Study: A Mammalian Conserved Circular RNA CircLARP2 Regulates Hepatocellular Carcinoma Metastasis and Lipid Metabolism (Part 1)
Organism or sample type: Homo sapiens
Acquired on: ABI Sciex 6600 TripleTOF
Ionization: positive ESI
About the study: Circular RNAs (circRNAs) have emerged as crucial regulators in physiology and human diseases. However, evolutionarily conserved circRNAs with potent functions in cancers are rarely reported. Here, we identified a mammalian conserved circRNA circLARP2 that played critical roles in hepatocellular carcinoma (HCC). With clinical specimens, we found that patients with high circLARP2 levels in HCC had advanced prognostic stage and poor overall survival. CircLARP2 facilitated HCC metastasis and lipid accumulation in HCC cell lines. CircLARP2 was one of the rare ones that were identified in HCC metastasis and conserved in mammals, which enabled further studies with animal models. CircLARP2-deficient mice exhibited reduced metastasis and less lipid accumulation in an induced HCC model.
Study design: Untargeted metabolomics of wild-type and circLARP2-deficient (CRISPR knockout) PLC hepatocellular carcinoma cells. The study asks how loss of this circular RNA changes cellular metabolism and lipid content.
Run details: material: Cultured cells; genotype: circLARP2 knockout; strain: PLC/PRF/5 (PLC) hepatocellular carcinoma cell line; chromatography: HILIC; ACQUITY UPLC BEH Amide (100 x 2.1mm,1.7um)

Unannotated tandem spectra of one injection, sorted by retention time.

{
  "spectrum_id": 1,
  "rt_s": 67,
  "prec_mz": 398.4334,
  "peaks": [[120.0664,999],[60.0405,500],[198.0475,500],[256.2763,500],[327.0618,500],[336.3364,500]]
}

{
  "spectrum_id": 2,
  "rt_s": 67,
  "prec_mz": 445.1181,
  "peaks": [[341.0197,999],[133.0877,666],[73.0421,333],[89.0562,333],[200.2069,333],[261.1425,333],[288.0649,333],[384.0842,333]]
}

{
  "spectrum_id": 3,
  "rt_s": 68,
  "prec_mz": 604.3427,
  "peaks": [[60.0449,999],[133.0942,999],[69.0719,500],[109.0950,500],[120.0587,500],[133.1039,500],[171.0938,500],[266.2562,500],[399.0182,500],[401.0221,500],[604.3461,500]]
}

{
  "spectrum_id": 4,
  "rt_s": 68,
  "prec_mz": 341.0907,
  "peaks": [[331.3375,999],[331.3170,470],[313.3284,283],[313.3433,283],[57.0740,189],[71.0834,189],[85.0990,189],[152.0661,189],[43.0517,95],[57.0294,95],[57.0655,95],[71.0467,95],[83.0875,95],[91.0565,95],[95.0853,95],[109.0965,95],[153.0642,95],[165.0765,95]]
}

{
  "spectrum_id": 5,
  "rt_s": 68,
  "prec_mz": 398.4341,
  "peaks": [[57.0665,999],[120.0603,999],[133.0861,999],[256.2605,999]]
}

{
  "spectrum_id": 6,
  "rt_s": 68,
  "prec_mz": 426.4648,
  "peaks": [[426.4667,999],[85.0264,409],[354.3403,205],[60.0776,102],[89.0575,102],[144.1050,102],[227.1180,102],[230.2502,102],[241.2293,102],[354.3217,102],[367.2667,102],[400.3611,102]]
}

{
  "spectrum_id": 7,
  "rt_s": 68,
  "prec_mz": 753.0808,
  "peaks": [[399.0238,999]]
}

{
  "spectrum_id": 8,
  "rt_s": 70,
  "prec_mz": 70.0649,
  "peaks": [[41.0425,999]]
}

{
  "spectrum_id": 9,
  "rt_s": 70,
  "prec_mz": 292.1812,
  "peaks": [[160.1147,999],[106.0618,666],[70.0657,333],[85.0249,333],[120.0862,333],[130.0780,333],[145.0746,333],[151.1091,333],[160.1218,333],[218.2229,333],[244.2457,333],[256.1071,333],[256.1340,333]]
}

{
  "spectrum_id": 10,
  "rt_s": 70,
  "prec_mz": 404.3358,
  "peaks": [[186.1907,999],[244.1908,587],[246.2019,587],[70.0645,440],[88.0708,440],[200.2105,440],[214.2287,440],[262.2057,440],[72.0832,293],[74.0555,293],[74.0664,293],[106.0835,293],[142.1562,293],[216.1644,293],[216.2036,293],[228.1988,293],[230.1879,293],[260.2140,293]]
}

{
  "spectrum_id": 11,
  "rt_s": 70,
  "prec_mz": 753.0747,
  "peaks": [[399.0286,999],[361.2557,56],[397.7804,56]]
}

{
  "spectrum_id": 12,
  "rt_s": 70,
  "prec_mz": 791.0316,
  "peaks": [[184.0836,999],[184.0665,577],[414.9857,577],[399.0398,385],[649.4932,385],[649.5290,385],[649.5541,385],[184.0741,193],[399.0089,193],[650.5035,193],[731.4941,193]]
}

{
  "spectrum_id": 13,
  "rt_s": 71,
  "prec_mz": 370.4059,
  "peaks": [[45.0322,999],[59.0493,999],[60.0415,999],[71.0857,999],[89.0587,999],[230.2583,999],[233.0901,999],[242.0676,999],[270.0571,999],[270.0709,999],[304.3022,999],[352.3215,999],[81.0670,523],[89.0507,523],[95.0796,523],[109.0919,523],[130.0796,523],[133.0907,523]]
}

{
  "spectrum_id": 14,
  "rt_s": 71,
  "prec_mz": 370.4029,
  "peaks": [[370.4020,999],[162.0391,60],[205.0251,60],[220.0661,60],[284.2990,60],[346.3282,60],[41.0372,30],[81.0695,30],[86.0934,30],[95.0837,30],[106.0445,30],[120.0662,30],[149.1309,30],[202.2118,30],[219.0500,30],[228.2307,30],[270.0526,30],[270.0664,30]]
}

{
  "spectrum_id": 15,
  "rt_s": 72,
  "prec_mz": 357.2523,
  "peaks": [[263.0188,999],[302.3102,354],[262.0170,135],[275.1032,130],[273.0977,129],[106.0894,123],[274.1019,111],[154.9945,92],[284.2871,85],[197.0576,81],[339.3397,78],[181.0610,62],[88.0748,60],[141.0660,60],[198.0551,60],[57.0696,48],[169.0667,48],[261.0149,48]]
}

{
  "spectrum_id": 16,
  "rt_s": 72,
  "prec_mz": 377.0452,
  "peaks": [[57.0643,999],[93.0720,999],[95.0837,999],[243.0766,999],[243.0985,999],[293.2030,999],[303.1880,999]]
}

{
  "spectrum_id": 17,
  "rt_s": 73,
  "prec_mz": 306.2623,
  "peaks": [[244.2238,999],[200.2026,559],[306.2640,417],[132.1020,165],[70.0657,126],[43.0590,83],[58.0676,83],[88.0801,83],[146.1157,83],[182.1934,83],[288.2671,83],[45.0294,43],[58.0601,43],[67.0535,43],[71.0880,43],[72.0820,43],[88.0655,43],[114.0911,43]]
}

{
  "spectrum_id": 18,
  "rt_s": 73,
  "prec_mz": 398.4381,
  "peaks": [[398.4338,999],[256.2600,127],[336.3203,127],[125.0943,84],[198.0531,84],[380.3116,84],[57.0654,44],[69.0706,44],[85.1053,44],[111.1149,44],[137.0460,44],[182.0228,44],[198.0649,44],[220.0827,44],[266.1044,44],[267.0588,44],[341.0035,44]]
}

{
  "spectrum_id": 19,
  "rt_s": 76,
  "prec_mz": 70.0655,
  "peaks": [[70.0633,999],[41.0362,174],[42.0333,174],[43.0562,174],[68.0490,174],[53.0445,87]]
}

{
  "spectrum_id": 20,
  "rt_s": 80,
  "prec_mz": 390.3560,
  "peaks": [[390.3547,999],[328.3177,684],[89.0626,240],[316.2797,218],[45.0303,103],[90.0640,103],[133.0858,103],[256.2577,103],[284.2917,103],[87.0399,77],[134.0863,77],[274.2670,77],[292.2940,77],[312.1349,77],[46.0373,51],[91.0616,51],[132.1036,51],[135.0954,51]]
}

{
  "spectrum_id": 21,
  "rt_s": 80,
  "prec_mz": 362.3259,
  "peaks": [[362.3221,999],[300.2880,714],[256.2599,461],[132.1036,61],[146.1174,50],[344.3252,41],[70.0645,39],[88.0721,39],[102.0867,31]]
}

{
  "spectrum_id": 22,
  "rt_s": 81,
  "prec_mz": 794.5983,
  "peaks": [[794.6086,999],[184.0741,587],[653.5426,232],[185.0840,66],[735.4749,66],[735.5168,66],[86.0947,33],[184.0512,33],[191.9894,33],[218.2021,33],[537.3593,33],[611.4889,33],[651.5324,33],[652.5264,33],[653.4744,33],[735.4901,33]]
}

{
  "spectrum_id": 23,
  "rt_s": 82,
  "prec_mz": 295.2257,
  "peaks": [[136.0675,999],[93.0639,500],[162.0768,500],[163.0766,500]]
}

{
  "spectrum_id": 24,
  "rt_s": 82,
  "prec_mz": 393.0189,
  "peaks": [[295.3172,999],[262.0218,500],[262.0377,500],[356.3319,500],[356.3531,500],[376.2479,500]]
}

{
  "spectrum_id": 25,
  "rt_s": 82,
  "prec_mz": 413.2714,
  "peaks": [[310.2538,999],[93.0707,500],[212.2242,500],[252.2629,500]]
}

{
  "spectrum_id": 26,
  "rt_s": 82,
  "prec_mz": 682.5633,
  "peaks": [[264.2648,999]]
}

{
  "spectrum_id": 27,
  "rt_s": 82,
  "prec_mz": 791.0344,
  "peaks": [[184.0686,999],[415.0063,666],[649.5011,666],[125.0064,333],[650.5616,333]]
}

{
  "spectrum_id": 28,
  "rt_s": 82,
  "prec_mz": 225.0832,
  "peaks": [[182.0817,999],[45.0332,500],[105.0283,500],[123.0705,500],[155.0909,500]]
}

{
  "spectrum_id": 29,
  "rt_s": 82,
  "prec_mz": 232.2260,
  "peaks": [[161.0837,999],[160.0793,201],[133.0843,117],[146.0615,115]]
}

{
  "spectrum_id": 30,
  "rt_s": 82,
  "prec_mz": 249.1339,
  "peaks": [[88.0221,999],[249.1324,999],[219.1271,666],[59.0461,333],[59.9893,333],[60.0394,333],[81.0367,333],[90.0801,333],[100.0793,333],[109.0979,333],[116.0539,333],[174.0973,333]]
}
